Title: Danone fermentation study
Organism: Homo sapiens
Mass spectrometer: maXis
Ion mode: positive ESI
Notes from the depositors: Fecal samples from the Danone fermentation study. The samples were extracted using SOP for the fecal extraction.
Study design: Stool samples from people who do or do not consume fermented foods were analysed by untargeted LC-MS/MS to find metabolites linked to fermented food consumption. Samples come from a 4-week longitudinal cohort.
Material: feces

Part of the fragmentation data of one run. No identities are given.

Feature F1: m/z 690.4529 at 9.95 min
667.7927 = 1.000
667.4556 = 0.864
668.1314 = 0.470
668.4578 = 0.277
667.1187 = 0.122
668.7957 = 0.102
226.9509 = 0.087
690.4596 = 0.048
687.4568 = 0.048
669.1296 = 0.046
687.1394 = 0.043
667.8860 = 0.038
666.7815 = 0.036
686.4514 = 0.035
200.9574 = 0.034
668.0599 = 0.031
669.4055 = 0.030
420.8832 = 0.025
158.9630 = 0.024
687.5446 = 0.024
90.9776 = 0.023
644.3532 = 0.022
242.1578 = 0.021
604.7738 = 0.021
669.0527 = 0.021
163.0019 = 0.020
663.2844 = 0.020
668.2551 = 0.020

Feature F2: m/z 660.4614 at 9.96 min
657.4413 = 1.000
657.7737 = 0.667
658.1136 = 0.531
658.4394 = 0.392
226.9497 = 0.274
467.3147 = 0.258
175.1326 = 0.240
117.0902 = 0.237
206.1382 = 0.175
248.1635 = 0.173
267.1743 = 0.172
409.2634 = 0.170
380.2459 = 0.169
438.7927 = 0.157
496.8316 = 0.150
438.2847 = 0.143
447.2952 = 0.143
273.1853 = 0.138
389.2511 = 0.127
351.2263 = 0.122
215.1409 = 0.116
247.8314 = 0.115
642.4411 = 0.114
302.2085 = 0.112
362.9281 = 0.103
90.9771 = 0.096
139.0724 = 0.096
554.8815 = 0.096

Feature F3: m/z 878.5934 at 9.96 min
878.5999 = 1.000
226.9487 = 0.208
844.0618 = 0.162
876.6358 = 0.110
90.9762 = 0.104
856.0981 = 0.094
158.9596 = 0.093
264.1839 = 0.079
362.9266 = 0.079
874.6129 = 0.079
857.5698 = 0.065
200.9499 = 0.063
668.1249 = 0.063
472.9028 = 0.062
875.2747 = 0.062
855.5817 = 0.061
843.5557 = 0.059
876.1139 = 0.056
345.2323 = 0.055
800.5185 = 0.055
814.5256 = 0.055
821.5606 = 0.052
844.5522 = 0.052
833.8567 = 0.051
857.0939 = 0.051
575.8434 = 0.049
585.8326 = 0.049
861.7931 = 0.046

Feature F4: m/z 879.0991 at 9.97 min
879.0937 = 1.000
226.9487 = 0.188
158.9606 = 0.134
856.0945 = 0.125
856.5828 = 0.102
876.1216 = 0.090
430.9018 = 0.086
362.9276 = 0.081
217.1016 = 0.074
268.9532 = 0.069
838.7155 = 0.069
876.5991 = 0.068
847.5854 = 0.062
857.1041 = 0.062
857.5956 = 0.062
270.9912 = 0.057
200.9492 = 0.056
443.7405 = 0.054
541.8892 = 0.054
861.9695 = 0.054
339.0473 = 0.053
776.5309 = 0.053
849.6185 = 0.053
856.2568 = 0.053
90.9728 = 0.051
763.6656 = 0.051
273.1676 = 0.050
435.9752 = 0.050

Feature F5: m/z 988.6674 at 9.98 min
988.6685 = 1.000
226.9518 = 0.119
965.6539 = 0.075
966.1582 = 0.071
959.6391 = 0.048
986.1792 = 0.046
158.9652 = 0.039
986.6906 = 0.036
737.4954 = 0.034
505.3357 = 0.032
563.4236 = 0.030
677.4478 = 0.030
853.5886 = 0.030
911.6224 = 0.029
87.0426 = 0.028
362.9315 = 0.028
969.6818 = 0.028
795.5411 = 0.027
294.9409 = 0.024
619.4075 = 0.023
967.1616 = 0.023
117.0898 = 0.022
960.1381 = 0.022
503.3270 = 0.021
634.8723 = 0.021
738.5107 = 0.020
430.9162 = 0.020

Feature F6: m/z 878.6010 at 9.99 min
878.5988 = 1.000
226.9530 = 0.311
876.6239 = 0.141
856.0958 = 0.095
217.1068 = 0.086
855.6080 = 0.080
874.6282 = 0.080
876.1409 = 0.057
200.9534 = 0.056
362.9415 = 0.053
844.0680 = 0.053
252.1707 = 0.047
875.5823 = 0.044
668.1346 = 0.042
158.9585 = 0.040
874.0922 = 0.040
157.1265 = 0.039
640.9946 = 0.039
856.6052 = 0.039
472.9005 = 0.038
243.9357 = 0.037
265.9617 = 0.037
875.2418 = 0.035
460.3026 = 0.033
845.0435 = 0.033
197.1158 = 0.032
271.0936 = 0.032
336.9160 = 0.032

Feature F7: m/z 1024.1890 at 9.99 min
989.6899 = 1.000
990.1954 = 0.745
990.6979 = 0.507
226.9482 = 0.327
991.2021 = 0.314
989.1614 = 0.289
988.6613 = 0.193
991.7027 = 0.097
1024.1840 = 0.090
158.9645 = 0.085
216.9228 = 0.074
365.1381 = 0.066
989.4918 = 0.066
362.9300 = 0.063
989.0500 = 0.053
1022.6765 = 0.044
989.3050 = 0.043
719.8422 = 0.042
991.0842 = 0.038
430.9247 = 0.036
634.9029 = 0.036
989.8346 = 0.036
303.3456 = 0.033
434.9796 = 0.033
966.1802 = 0.032
990.5097 = 0.032
227.9524 = 0.030
576.9489 = 0.030

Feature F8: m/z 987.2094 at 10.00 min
987.2047 = 1.000
966.1688 = 0.580
966.6711 = 0.562
965.6599 = 0.473
226.9468 = 0.460
795.5581 = 0.332
679.4587 = 0.305
87.0454 = 0.286
505.3337 = 0.283
158.9609 = 0.201
255.1549 = 0.179
967.1578 = 0.179
737.4982 = 0.174
853.5967 = 0.174
851.5712 = 0.163
910.6205 = 0.163
960.1486 = 0.160
445.2827 = 0.150
634.8693 = 0.150
545.3723 = 0.144
985.2303 = 0.144
982.5743 = 0.142
331.2134 = 0.136
983.6102 = 0.134

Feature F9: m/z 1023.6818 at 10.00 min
990.1959 = 1.000
989.6934 = 0.976
990.6957 = 0.672
989.1704 = 0.607
226.9525 = 0.475
988.6746 = 0.338
991.1933 = 0.250
989.5937 = 0.109
362.9264 = 0.077
365.1333 = 0.072
1019.1855 = 0.063
158.9655 = 0.057
989.9018 = 0.055
1023.6903 = 0.054
991.1235 = 0.048
823.5601 = 0.046
988.5997 = 0.046
989.8676 = 0.046
988.1215 = 0.045
1019.7224 = 0.045
217.0414 = 0.044
878.1118 = 0.043
90.9780 = 0.042
966.1782 = 0.042
430.9199 = 0.039
910.9796 = 0.039
990.5879 = 0.039
995.4053 = 0.039

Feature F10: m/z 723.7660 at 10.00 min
667.4615 = 1.000
668.1274 = 0.644
667.7943 = 0.518
720.4753 = 0.358
685.4332 = 0.308
686.4435 = 0.224
668.4576 = 0.221
90.9791 = 0.201
721.4876 = 0.195
721.1376 = 0.181
226.9559 = 0.175
720.7892 = 0.157
587.5433 = 0.133
685.3753 = 0.128
720.1509 = 0.128
352.8986 = 0.124
420.8842 = 0.119
200.9507 = 0.113
218.9121 = 0.102
184.8922 = 0.086
336.9356 = 0.086
618.7607 = 0.086
81.0351 = 0.082
314.0811 = 0.075
371.2423 = 0.075
488.8795 = 0.075
672.2392 = 0.075
687.4565 = 0.075

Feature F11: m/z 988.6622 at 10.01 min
988.6636 = 1.000
986.1870 = 0.091
986.6790 = 0.084
226.9522 = 0.069
966.6572 = 0.068
966.1624 = 0.067
87.0449 = 0.047
965.6567 = 0.038
679.4682 = 0.034
795.5494 = 0.030
853.5873 = 0.026
796.5410 = 0.023
967.6473 = 0.023
621.4062 = 0.023
505.3414 = 0.021
738.5148 = 0.020
680.4639 = 0.019
737.4957 = 0.019
506.3376 = 0.018
331.2110 = 0.018
389.2494 = 0.018
911.6248 = 0.017
986.9692 = 0.017
362.9218 = 0.016

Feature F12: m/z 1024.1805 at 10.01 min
989.6884 = 1.000
990.1923 = 0.876
989.1620 = 0.727
990.6916 = 0.607
988.6689 = 0.367
226.9546 = 0.224
991.2137 = 0.199
991.7120 = 0.075
337.1000 = 0.068
216.9235 = 0.060
1022.6484 = 0.053
989.8257 = 0.053
365.1435 = 0.050
430.9456 = 0.050
1024.1836 = 0.049
787.8452 = 0.042
158.9432 = 0.041
1019.7088 = 0.041
1001.1865 = 0.038
728.8180 = 0.037
966.6595 = 0.037
689.9655 = 0.035
956.7463 = 0.034
992.2415 = 0.033
667.4433 = 0.032
903.1029 = 0.030
988.0113 = 0.030
989.4162 = 0.030

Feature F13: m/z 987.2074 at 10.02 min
987.2151 = 1.000
966.1707 = 0.653
965.6542 = 0.580
226.9494 = 0.557
911.6304 = 0.332
679.4550 = 0.306
158.9656 = 0.283
564.3804 = 0.276
795.5488 = 0.273
737.4992 = 0.243
853.5938 = 0.228
87.0441 = 0.223
738.5080 = 0.213
937.1362 = 0.200
255.1570 = 0.185
621.4160 = 0.167
855.6071 = 0.162
337.1115 = 0.154
563.3834 = 0.152
175.1386 = 0.149
967.1612 = 0.149
966.6663 = 0.147

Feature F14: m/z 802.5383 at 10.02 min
802.5410 = 1.000
226.9501 = 0.867
430.9160 = 0.277
158.9628 = 0.239
498.9070 = 0.232
800.8989 = 0.137
294.9391 = 0.121
362.9277 = 0.117
800.0214 = 0.117
434.9458 = 0.089
800.4922 = 0.087
668.1282 = 0.085
788.7144 = 0.080
200.9530 = 0.076
270.9802 = 0.076
748.8514 = 0.073
227.9706 = 0.067
720.4672 = 0.067
327.2385 = 0.066
799.5299 = 0.066
785.5387 = 0.064
87.0467 = 0.062
222.9784 = 0.060
692.2512 = 0.060
751.4066 = 0.060
783.8605 = 0.060
791.5346 = 0.060
770.7170 = 0.059

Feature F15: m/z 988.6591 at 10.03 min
988.6614 = 1.000
966.1553 = 0.064
986.1866 = 0.059
986.6833 = 0.042
226.9481 = 0.034
965.6562 = 0.032
737.4943 = 0.028
966.6561 = 0.027
87.0431 = 0.022
911.6382 = 0.022
967.1604 = 0.022
158.9657 = 0.017
389.2478 = 0.017
679.4626 = 0.017
795.5410 = 0.016
982.8691 = 0.016
563.3826 = 0.015
505.3351 = 0.014
430.9125 = 0.014
81.0318 = 0.014
851.5682 = 0.014
157.1208 = 0.014
854.5863 = 0.013
960.1461 = 0.013
984.6504 = 0.013
986.9296 = 0.013
498.9040 = 0.012
912.6324 = 0.012

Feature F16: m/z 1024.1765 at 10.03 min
989.6813 = 1.000
990.1866 = 0.821
990.6875 = 0.721
989.1631 = 0.362
226.9521 = 0.231
988.6536 = 0.227
991.1879 = 0.169
991.6848 = 0.113
1024.1755 = 0.110
990.0676 = 0.083
311.9253 = 0.057
365.1345 = 0.056
430.9302 = 0.054
362.9237 = 0.053
346.7817 = 0.051
158.9686 = 0.045
965.6705 = 0.045
566.8857 = 0.044
433.0050 = 0.043
990.6046 = 0.043
743.7157 = 0.042
990.3033 = 0.038
795.8438 = 0.035
157.0801 = 0.033
363.9259 = 0.032
1004.4272 = 0.032
310.8375 = 0.031
711.1134 = 0.031

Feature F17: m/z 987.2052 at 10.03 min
987.1973 = 1.000
226.9479 = 0.857
966.1649 = 0.690
965.6545 = 0.492
966.6616 = 0.356
967.1682 = 0.314
447.2948 = 0.272
795.5420 = 0.256
389.2514 = 0.222
737.5116 = 0.201
853.5830 = 0.194
387.2333 = 0.169
99.0793 = 0.159
736.4830 = 0.152
255.1557 = 0.143
911.2284 = 0.143
911.6245 = 0.143
981.8326 = 0.143
313.1942 = 0.139
619.4064 = 0.139
983.3208 = 0.132
983.6442 = 0.132
982.3973 = 0.129
777.5405 = 0.127
101.0690 = 0.125
735.4852 = 0.125

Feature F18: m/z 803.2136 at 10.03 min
226.9496 = 1.000
430.9092 = 0.302
498.8991 = 0.274
158.9641 = 0.203
801.2404 = 0.129
667.4598 = 0.117
668.1296 = 0.117
362.9165 = 0.095
784.2163 = 0.094
801.5278 = 0.077
163.0033 = 0.075
799.5264 = 0.074
800.5298 = 0.074
294.9274 = 0.071
566.8808 = 0.068
799.5799 = 0.066
256.9638 = 0.063
528.8521 = 0.060
734.9675 = 0.060
284.2493 = 0.058
783.2477 = 0.058
801.4280 = 0.058
800.3983 = 0.057
373.2578 = 0.055
737.5430 = 0.055
783.2067 = 0.055
667.7844 = 0.054
159.1374 = 0.052

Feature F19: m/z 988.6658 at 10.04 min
988.6633 = 1.000
965.6583 = 0.076
226.9529 = 0.069
966.1636 = 0.066
986.6937 = 0.059
986.1836 = 0.057
362.9266 = 0.045
966.6586 = 0.042
563.3751 = 0.035
737.5112 = 0.030
679.4659 = 0.030
621.4183 = 0.027
505.3482 = 0.027
87.0464 = 0.026
853.5994 = 0.024
158.9644 = 0.020
680.4644 = 0.020
967.6486 = 0.016
967.1724 = 0.016
320.8636 = 0.015
909.6170 = 0.015
447.2883 = 0.015
986.9306 = 0.015
987.0738 = 0.015
313.1938 = 0.015

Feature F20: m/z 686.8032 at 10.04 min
667.7908 = 1.000
667.4561 = 0.962
668.1246 = 0.537
686.8015 = 0.280
668.4578 = 0.202
667.1067 = 0.130
158.9638 = 0.094
666.7675 = 0.070
226.9534 = 0.061
668.8089 = 0.056
243.9376 = 0.049
667.3049 = 0.032
647.9363 = 0.030
216.9232 = 0.029
684.9485 = 0.028
683.8313 = 0.027
674.7762 = 0.026
362.9180 = 0.025
579.0535 = 0.025
667.2668 = 0.024
352.8935 = 0.023
576.5107 = 0.023
233.1714 = 0.023
590.8580 = 0.021
669.5620 = 0.021

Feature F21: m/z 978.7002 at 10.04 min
226.9510 = 1.000
430.9149 = 0.264
737.5035 = 0.214
158.9627 = 0.209
838.8425 = 0.204
974.6516 = 0.195
770.8599 = 0.188
505.3337 = 0.187
975.1754 = 0.185
273.1884 = 0.169
186.1237 = 0.163
175.1299 = 0.158
975.6754 = 0.149
975.7411 = 0.131
563.3819 = 0.125
117.0914 = 0.120
336.9232 = 0.118
87.0409 = 0.117
679.4616 = 0.115
621.4133 = 0.113
795.5375 = 0.110
969.6552 = 0.110
622.4255 = 0.109
101.0996 = 0.107
911.6321 = 0.102
233.1733 = 0.101
362.9178 = 0.101
976.7375 = 0.097

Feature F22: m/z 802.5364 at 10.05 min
226.9512 = 1.000
802.5361 = 0.905
430.9120 = 0.269
158.9649 = 0.232
498.9020 = 0.179
800.5462 = 0.160
634.8776 = 0.116
783.5398 = 0.107
566.8863 = 0.098
667.7915 = 0.084
667.4583 = 0.081
799.4934 = 0.076
736.4864 = 0.066
634.8297 = 0.062
528.8497 = 0.057
337.1024 = 0.054
362.9182 = 0.054
365.2305 = 0.053
294.9351 = 0.051
767.8901 = 0.051
667.0864 = 0.050
599.8382 = 0.048
646.4427 = 0.048
737.5098 = 0.048
787.1732 = 0.048
184.8992 = 0.047

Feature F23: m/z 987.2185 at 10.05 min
966.1578 = 1.000
965.6700 = 0.681
987.2053 = 0.629
226.9517 = 0.543
563.3856 = 0.486
966.6564 = 0.399
505.3443 = 0.388
679.4703 = 0.322
680.4692 = 0.281
853.5772 = 0.279
911.6243 = 0.279
795.5578 = 0.247
979.7193 = 0.247
341.1954 = 0.233
331.2101 = 0.230
389.2516 = 0.213
117.0906 = 0.198
719.5032 = 0.198
959.6642 = 0.198
836.5849 = 0.193
337.1032 = 0.184
908.1027 = 0.181
967.1933 = 0.178
271.1466 = 0.170
893.6096 = 0.167
545.3607 = 0.164
737.5021 = 0.164

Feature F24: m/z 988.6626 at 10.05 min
988.6649 = 1.000
986.1858 = 0.082
966.1637 = 0.065
986.6905 = 0.059
226.9529 = 0.058
965.6649 = 0.054
966.6608 = 0.044
563.3810 = 0.034
362.9235 = 0.027
967.1595 = 0.024
853.5764 = 0.023
99.0805 = 0.022
117.0919 = 0.021
87.0453 = 0.021
621.4178 = 0.019
302.2029 = 0.018
737.4966 = 0.018
795.5356 = 0.018
447.3014 = 0.017
937.1410 = 0.016
583.8875 = 0.015
679.4634 = 0.015
505.3379 = 0.014
855.6006 = 0.014
855.8380 = 0.014
902.5981 = 0.014
255.1599 = 0.013
430.9080 = 0.013

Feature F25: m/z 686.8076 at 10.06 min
667.7896 = 1.000
667.4574 = 0.833
668.1258 = 0.441
686.8048 = 0.314
668.4683 = 0.215
666.7767 = 0.072
668.7917 = 0.071
226.9506 = 0.069
668.0430 = 0.047
667.1055 = 0.046
669.1316 = 0.036
684.9650 = 0.034
667.9083 = 0.029
667.5995 = 0.024
668.3533 = 0.024
667.3724 = 0.021

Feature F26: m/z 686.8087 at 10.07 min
667.4590 = 1.000
667.7934 = 0.968
668.1262 = 0.596
686.8030 = 0.575
668.4596 = 0.176
226.9527 = 0.106
666.7692 = 0.048
668.8008 = 0.037
683.9631 = 0.037
667.1135 = 0.035
667.3361 = 0.030
669.1390 = 0.030
683.1052 = 0.027
684.9547 = 0.026
668.5489 = 0.025
267.1805 = 0.025
665.9260 = 0.025
667.6793 = 0.023
684.4478 = 0.023
362.9585 = 0.022
617.0248 = 0.022
683.4521 = 0.022
642.0264 = 0.021

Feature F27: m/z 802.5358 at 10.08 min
802.5417 = 1.000
226.9516 = 0.907
498.9062 = 0.267
430.9087 = 0.266
158.9657 = 0.248
362.9290 = 0.147
783.8692 = 0.140
783.5329 = 0.110
634.8826 = 0.100
87.0442 = 0.099
500.9035 = 0.076
136.1157 = 0.075
499.8991 = 0.069
566.8937 = 0.059
243.9418 = 0.058
371.2441 = 0.058
628.5654 = 0.058
800.1618 = 0.058
192.0636 = 0.057
245.0045 = 0.057
363.9338 = 0.057
516.3431 = 0.057
787.5607 = 0.055
337.1077 = 0.052
786.8516 = 0.052
163.0074 = 0.051
596.9119 = 0.051
783.2035 = 0.051

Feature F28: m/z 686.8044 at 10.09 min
667.4567 = 1.000
667.7943 = 0.974
686.8041 = 0.837
668.1296 = 0.522
668.4648 = 0.197
226.9526 = 0.071
668.7908 = 0.055
667.1083 = 0.051
667.3667 = 0.051
666.7706 = 0.048
362.9276 = 0.042
684.8162 = 0.036
679.7695 = 0.036
666.1435 = 0.027
649.0583 = 0.026
216.9212 = 0.026
273.1703 = 0.026
682.8521 = 0.026
644.7302 = 0.025
158.9621 = 0.025
311.9300 = 0.025
430.9141 = 0.025
669.4073 = 0.025
186.1305 = 0.024

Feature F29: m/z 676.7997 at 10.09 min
676.7947 = 1.000
365.1374 = 0.784
337.1055 = 0.255
226.9544 = 0.230
366.1422 = 0.227
247.1560 = 0.213
631.4123 = 0.146
270.9821 = 0.139
158.9631 = 0.121
438.7946 = 0.121
674.4609 = 0.121
669.4534 = 0.114
305.8714 = 0.109
336.9206 = 0.104
404.9048 = 0.097
352.8959 = 0.095
227.8079 = 0.093
438.9794 = 0.093
551.3214 = 0.090
266.8394 = 0.088
344.8958 = 0.088
404.7247 = 0.088
673.1260 = 0.088
609.4880 = 0.086
268.9660 = 0.084
640.9172 = 0.084
495.3285 = 0.081
267.8430 = 0.079

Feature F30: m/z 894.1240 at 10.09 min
894.1207 = 1.000
226.9510 = 0.407
420.8841 = 0.086
430.9315 = 0.079
218.9135 = 0.074
158.9608 = 0.071
362.9286 = 0.071
329.2312 = 0.067
871.1688 = 0.065
352.8987 = 0.062
294.9384 = 0.057
432.9147 = 0.056
786.5243 = 0.056
892.1544 = 0.054
247.9779 = 0.053
216.9241 = 0.051
159.9644 = 0.050
302.9655 = 0.050
667.7574 = 0.050
315.2008 = 0.048
559.4772 = 0.048
891.6920 = 0.048
258.1634 = 0.047
699.4902 = 0.047
711.1481 = 0.047
106.9636 = 0.045
851.8408 = 0.044
624.8509 = 0.042

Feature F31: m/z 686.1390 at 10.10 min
667.7938 = 1.000
667.4593 = 0.726
686.1324 = 0.664
668.1249 = 0.487
668.4601 = 0.152
683.4370 = 0.099
226.9502 = 0.096
684.4684 = 0.096
683.9494 = 0.088
667.1148 = 0.051
177.0108 = 0.048
158.9664 = 0.046
430.9124 = 0.045
428.7816 = 0.043
666.7770 = 0.041
525.3595 = 0.041
216.9206 = 0.040
199.1305 = 0.039
479.9894 = 0.038

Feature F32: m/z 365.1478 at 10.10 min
226.9532 = 1.000
90.9763 = 0.471
158.9632 = 0.469
243.1002 = 0.106
363.2474 = 0.099
227.9550 = 0.084
175.1337 = 0.052
363.1279 = 0.045
101.0751 = 0.041
319.0762 = 0.040
144.9989 = 0.035
197.9697 = 0.031
230.9872 = 0.031
162.9993 = 0.028
299.1209 = 0.028
161.0219 = 0.026
249.1510 = 0.024
322.1493 = 0.024
324.1837 = 0.024
185.8902 = 0.023
298.9716 = 0.023

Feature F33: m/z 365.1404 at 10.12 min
365.1374 = 1.000
158.9651 = 0.223
226.9532 = 0.179
90.9761 = 0.133
243.0956 = 0.046
363.2463 = 0.041
227.9562 = 0.030
184.8898 = 0.023
111.1397 = 0.018
159.9677 = 0.016
179.8623 = 0.010
108.9913 = 0.009
229.0435 = 0.009
129.0893 = 0.009
185.8899 = 0.009
91.9777 = 0.008
226.9112 = 0.008
299.0741 = 0.008
347.2782 = 0.008
348.2755 = 0.008
296.9704 = 0.008
163.0004 = 0.007
243.0607 = 0.007
197.9800 = 0.007
105.0321 = 0.006
129.9836 = 0.006
161.0168 = 0.006
101.0710 = 0.006

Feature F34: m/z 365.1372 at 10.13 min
365.1367 = 1.000
226.9516 = 0.168
158.9631 = 0.167
90.9761 = 0.166
363.2434 = 0.019
243.0936 = 0.012
172.9805 = 0.010
159.9699 = 0.010
227.9455 = 0.008
314.3401 = 0.008
129.9856 = 0.008
91.0045 = 0.007
162.9940 = 0.007
226.8778 = 0.007
226.9179 = 0.006
284.2941 = 0.006
230.9812 = 0.006
91.9819 = 0.005
149.1365 = 0.005
227.0153 = 0.005
228.9499 = 0.005
363.1722 = 0.005

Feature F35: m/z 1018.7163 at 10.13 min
1018.7081 = 1.000
226.9529 = 0.197
989.6879 = 0.126
990.1875 = 0.070
990.6966 = 0.062
989.1555 = 0.052
1016.7254 = 0.046
362.9314 = 0.045
988.6711 = 0.038
995.1852 = 0.035
87.0401 = 0.032
136.0994 = 0.032
994.6968 = 0.031
1015.7452 = 0.031
737.5193 = 0.029
990.2786 = 0.029
387.2322 = 0.029
1016.6583 = 0.029
158.9634 = 0.027
404.9130 = 0.027
97.0675 = 0.026
1016.2150 = 0.026
472.9009 = 0.024
537.8808 = 0.024
1015.2225 = 0.024
996.6841 = 0.023
216.0250 = 0.022
621.4229 = 0.021

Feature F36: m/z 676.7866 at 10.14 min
676.7891 = 1.000
365.1371 = 0.786
337.1052 = 0.547
226.9511 = 0.405
675.1427 = 0.188
265.9647 = 0.166
229.1458 = 0.164
158.9628 = 0.154
90.9785 = 0.130
366.1300 = 0.130
200.9524 = 0.126
221.1102 = 0.110
438.2952 = 0.110
472.9235 = 0.102
389.2486 = 0.100
439.2928 = 0.100
474.9428 = 0.092
663.4743 = 0.090
554.3755 = 0.082
603.4117 = 0.082
247.8062 = 0.080
674.4731 = 0.080
362.9178 = 0.078
631.3824 = 0.078
673.4982 = 0.078
673.5594 = 0.078
362.0157 = 0.076
330.2024 = 0.074

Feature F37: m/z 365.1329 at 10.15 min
365.1360 = 1.000
90.9765 = 0.164
158.9645 = 0.153
226.9498 = 0.128
363.2417 = 0.034
227.9579 = 0.025
162.9995 = 0.017
243.0995 = 0.016
184.8838 = 0.014
279.1981 = 0.008
271.3305 = 0.007
164.0781 = 0.007
101.0683 = 0.007
363.1201 = 0.006
161.0155 = 0.006
162.9575 = 0.006
252.8835 = 0.006
255.1404 = 0.006
226.8797 = 0.006
360.3498 = 0.006
230.9760 = 0.005
107.9705 = 0.005
244.0936 = 0.005

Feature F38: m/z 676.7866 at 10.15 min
676.7894 = 1.000
365.1353 = 0.984
337.1038 = 0.525
226.9517 = 0.127
117.0914 = 0.113
338.1096 = 0.110
366.1478 = 0.108
302.7130 = 0.101
135.0013 = 0.094
621.4233 = 0.090
496.3348 = 0.089
203.1268 = 0.087
200.9533 = 0.085
244.1660 = 0.083
248.1566 = 0.083
331.2201 = 0.083
631.3971 = 0.083
287.1802 = 0.080
673.5889 = 0.080
265.9632 = 0.075
446.2794 = 0.075
357.2343 = 0.071
362.9247 = 0.071
371.2385 = 0.071
639.8957 = 0.071
313.2046 = 0.070
431.1936 = 0.066
99.0781 = 0.064

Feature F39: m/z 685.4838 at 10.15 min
226.9541 = 1.000
667.4520 = 0.815
667.7979 = 0.718
229.1538 = 0.367
409.2649 = 0.321
362.9257 = 0.304
117.0926 = 0.245
373.2147 = 0.245
215.1276 = 0.236
331.2071 = 0.236
677.4415 = 0.232
311.9245 = 0.224
645.7405 = 0.224
389.2534 = 0.219

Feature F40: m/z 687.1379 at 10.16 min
687.1376 = 1.000
685.4352 = 0.103
667.7921 = 0.039
667.4412 = 0.026
668.1275 = 0.016
679.4640 = 0.016
684.8091 = 0.015
117.0889 = 0.013
668.4461 = 0.012
226.9527 = 0.011
668.7946 = 0.010
139.0707 = 0.010
157.1234 = 0.010
685.1682 = 0.010
438.3002 = 0.009
621.4177 = 0.008
683.4548 = 0.008
247.8295 = 0.007
685.1342 = 0.007
325.2186 = 0.006

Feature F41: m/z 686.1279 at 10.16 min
686.1268 = 1.000
668.1215 = 0.126
667.7960 = 0.101
667.4650 = 0.100
226.9498 = 0.093
684.4551 = 0.062
679.4725 = 0.060
81.0299 = 0.055
671.1126 = 0.055
683.9518 = 0.047
267.1770 = 0.046
561.3568 = 0.044
99.0804 = 0.042
345.2340 = 0.037
271.1553 = 0.036
429.2718 = 0.036
158.9631 = 0.034
243.9398 = 0.034
273.1909 = 0.033
668.4594 = 0.032
445.2763 = 0.032

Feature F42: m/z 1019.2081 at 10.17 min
1019.2128 = 1.000
1017.6862 = 0.387
226.9522 = 0.068
1016.2202 = 0.057
1017.2131 = 0.044
1015.2017 = 0.033
989.1712 = 0.027
989.6851 = 0.027
990.1772 = 0.026
994.6837 = 0.024
995.1899 = 0.024
90.9781 = 0.021
158.9662 = 0.020
966.1801 = 0.020
990.6903 = 0.019
200.1226 = 0.019
1002.2870 = 0.019
1015.7155 = 0.019
365.1368 = 0.018
362.9290 = 0.016
744.8578 = 0.016
430.9056 = 0.016
387.2360 = 0.015
737.4897 = 0.015
816.5344 = 0.015
432.2849 = 0.014
1013.1708 = 0.014
502.9250 = 0.014

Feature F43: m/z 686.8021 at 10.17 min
686.8031 = 1.000
667.4528 = 0.022
685.1541 = 0.019
667.7935 = 0.017
684.4579 = 0.014
363.9070 = 0.012
267.1827 = 0.010
679.8139 = 0.010
226.9506 = 0.009
286.8615 = 0.008
668.1134 = 0.008
619.4020 = 0.008
364.2544 = 0.008
684.7994 = 0.007
487.3332 = 0.007
380.2465 = 0.007
175.1332 = 0.007
409.2682 = 0.007
99.0806 = 0.006
344.8934 = 0.006
305.8672 = 0.006
679.4729 = 0.006
362.9308 = 0.006
467.3161 = 0.006
329.1930 = 0.006

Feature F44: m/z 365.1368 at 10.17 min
365.1359 = 1.000
226.9509 = 0.199
90.9766 = 0.154
158.9632 = 0.097
363.2460 = 0.022
227.9509 = 0.016
363.1542 = 0.014
184.8921 = 0.010
329.2141 = 0.010
176.0986 = 0.008
163.0147 = 0.008
243.0941 = 0.008
230.9921 = 0.007
258.1432 = 0.007
161.0160 = 0.006
252.8636 = 0.006
203.1736 = 0.006
244.0975 = 0.006
299.1195 = 0.006
172.9667 = 0.006
160.9658 = 0.005
298.9673 = 0.005

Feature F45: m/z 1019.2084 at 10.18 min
1019.2073 = 1.000
1017.6885 = 0.433
226.9522 = 0.086
200.9543 = 0.032
995.1943 = 0.032
1016.2252 = 0.031
158.9664 = 0.029
989.6843 = 0.025
563.3730 = 0.025
994.6967 = 0.025
989.1605 = 0.021
996.7083 = 0.020
1016.6360 = 0.020
990.1750 = 0.019
1017.2244 = 0.019
1015.1902 = 0.017
448.2954 = 0.016
379.9160 = 0.016
227.9515 = 0.015
87.0428 = 0.014
337.1097 = 0.014
988.6537 = 0.014
980.3173 = 0.014
1015.6953 = 0.014
362.9331 = 0.013
1016.7520 = 0.013
907.4108 = 0.012
117.0933 = 0.011

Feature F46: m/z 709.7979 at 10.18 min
687.1342 = 1.000
687.4742 = 0.765
686.7994 = 0.676
687.8148 = 0.337
365.1356 = 0.274
686.4578 = 0.232
706.4800 = 0.158
686.1204 = 0.120
707.4858 = 0.101
688.1432 = 0.097
686.7297 = 0.089
667.4492 = 0.085
430.9044 = 0.069
688.1062 = 0.067
366.1439 = 0.066
226.9553 = 0.063
706.1510 = 0.060
287.1514 = 0.059
434.9594 = 0.057
158.9620 = 0.052
675.4574 = 0.047
686.8898 = 0.043
132.9861 = 0.041
559.9351 = 0.041
337.1124 = 0.039
685.0912 = 0.039
706.8047 = 0.039
687.5581 = 0.038

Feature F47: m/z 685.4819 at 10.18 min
667.4528 = 1.000
87.0428 = 0.762
447.2899 = 0.719
81.0307 = 0.633
667.7913 = 0.597
495.8226 = 0.576
682.1094 = 0.561
679.4679 = 0.547
226.9548 = 0.540
612.4139 = 0.504
233.1823 = 0.482
680.4713 = 0.482
325.2203 = 0.461
215.1481 = 0.453
117.0895 = 0.439
321.2030 = 0.432
438.2864 = 0.432
621.4265 = 0.432

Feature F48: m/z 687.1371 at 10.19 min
687.1365 = 1.000
685.4336 = 0.084
667.7924 = 0.022
679.4639 = 0.010
684.8105 = 0.009
685.1345 = 0.009
157.1207 = 0.008
226.9534 = 0.007
447.2925 = 0.007
186.1254 = 0.006
200.1218 = 0.006
525.3664 = 0.005

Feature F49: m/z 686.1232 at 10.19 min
686.1243 = 1.000
117.0891 = 0.065
621.4214 = 0.053
667.7953 = 0.053
331.2083 = 0.050
305.8714 = 0.041
409.2753 = 0.041
680.1506 = 0.038
175.1351 = 0.036
467.8074 = 0.035
684.4117 = 0.033
679.4732 = 0.033
226.9501 = 0.032
267.1774 = 0.032
554.3640 = 0.032
87.0452 = 0.031
525.8559 = 0.030
389.2518 = 0.029
302.2135 = 0.029
271.1555 = 0.027

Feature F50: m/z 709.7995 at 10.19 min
686.8011 = 1.000
687.1372 = 0.820
687.4749 = 0.695
686.4551 = 0.283
687.8016 = 0.203
365.1359 = 0.170
686.1270 = 0.136
707.4868 = 0.123
688.1417 = 0.110
226.9565 = 0.065
706.4844 = 0.061
643.5114 = 0.053
200.9535 = 0.050
687.5957 = 0.040
366.1440 = 0.039
687.0503 = 0.037
437.1982 = 0.036
693.1972 = 0.036
82.9449 = 0.028
691.7262 = 0.027
706.1423 = 0.027
667.4448 = 0.026
227.9469 = 0.026
230.9879 = 0.026
686.6961 = 0.026
687.5478 = 0.026
294.8577 = 0.023
688.4651 = 0.023

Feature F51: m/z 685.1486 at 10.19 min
685.1492 = 1.000
267.1789 = 0.888
226.9495 = 0.658
679.4619 = 0.626
389.2547 = 0.455
371.2437 = 0.444
671.1283 = 0.428
331.2237 = 0.401
233.1745 = 0.391
467.3042 = 0.385
87.0435 = 0.380
380.7610 = 0.380
680.1270 = 0.375
669.9514 = 0.342
